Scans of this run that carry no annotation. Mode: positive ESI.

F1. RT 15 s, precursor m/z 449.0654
faint [up to 8%]:
180.986 / 120.963
moderate [8 to 33%]:
381.077 / 366.109 / 185.040
intense [over 33%]:
365.103 / 203.051

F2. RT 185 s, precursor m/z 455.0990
faint [up to 8%]:
317.032 / 303.051 / 245.031 / 243.043 / 239.021 / 191.002 / 189.053 / 160.988 / 123.042
moderate [8 to 33%]:
365.053 / 347.041 / 329.037 / 227.021 / 209.009 / 140.042
intense [over 33%]:
139.037

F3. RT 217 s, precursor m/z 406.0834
faint [up to 8%]:
365.075 / 359.009 / 305.057 / 261.030 / 245.032 / 183.036 / 158.995 / 85.027
moderate [8 to 33%]:
396.033 / 395.030 / 377.019 / 304.053 / 237.027 / 219.017 / 201.006
intense [over 33%]:
303.048

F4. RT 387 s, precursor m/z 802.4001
faint [up to 8%]:
587.330 / 539.297 / 220.034 / 206.102 / 140.071 / 122.060
moderate [8 to 33%]:
802.401 / 766.376 / 604.323 / 586.311 / 557.311 / 538.288 / 350.146 / 338.275 / 188.088 / 152.070
intense [over 33%]:
556.303 / 337.272

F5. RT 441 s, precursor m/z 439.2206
moderate [8 to 33%]:
176.989
intense [over 33%]:
439.222

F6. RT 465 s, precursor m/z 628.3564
faint [up to 8%]:
466.306 / 429.320 / 411.310 / 267.265 / 127.037
moderate [8 to 33%]:
470.316 / 451.303 / 203.050 / 185.040
intense [over 33%]:
469.313

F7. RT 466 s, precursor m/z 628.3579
faint [up to 8%]:
324.167 / 185.040 / 145.048 / 97.027
moderate [8 to 33%]:
470.316 / 452.307 / 429.324 / 267.266
intense [over 33%]:
469.313 / 451.302 / 203.050

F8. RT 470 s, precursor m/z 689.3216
faint [up to 8%]:
481.283 / 383.244
moderate [8 to 33%]:
470.319 / 469.315 / 452.304 / 451.303
intense [over 33%]:
632.371 / 631.365

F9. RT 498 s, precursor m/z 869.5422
faint [up to 8%]:
692.655 / 643.452 / 609.276 / 606.295 / 361.274 / 339.289
moderate [8 to 33%]:
869.539 / 867.513 / 865.507 / 645.531 / 641.515 / 605.299 / 379.281
intense [over 33%]:
866.515 / 644.531 / 643.529

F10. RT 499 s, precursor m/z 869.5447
faint [up to 8%]:
641.516 / 339.287 / 230.994
moderate [8 to 33%]:
867.516 / 866.513 / 865.506 / 645.534 / 605.297 / 379.281
intense [over 33%]:
869.541 / 644.528 / 643.529

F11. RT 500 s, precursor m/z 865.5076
faint [up to 8%]:
642.515 / 604.534 / 583.255 / 265.252
moderate [8 to 33%]:
644.529 / 641.513 / 609.265 / 605.298 / 603.533 / 565.308 / 379.282 / 340.291
intense [over 33%]:
865.509 / 643.526 / 339.289

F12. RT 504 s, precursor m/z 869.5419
faint [up to 8%]:
867.512 / 865.509 / 692.655
moderate [8 to 33%]:
869.546 / 866.513 / 645.539 / 605.300 / 379.282
intense [over 33%]:
644.531 / 643.526

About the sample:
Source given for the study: food metagenome
Mass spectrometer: maXis
This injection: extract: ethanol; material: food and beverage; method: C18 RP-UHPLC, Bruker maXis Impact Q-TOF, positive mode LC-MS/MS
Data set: Global Foodomics dataset 3500
Repository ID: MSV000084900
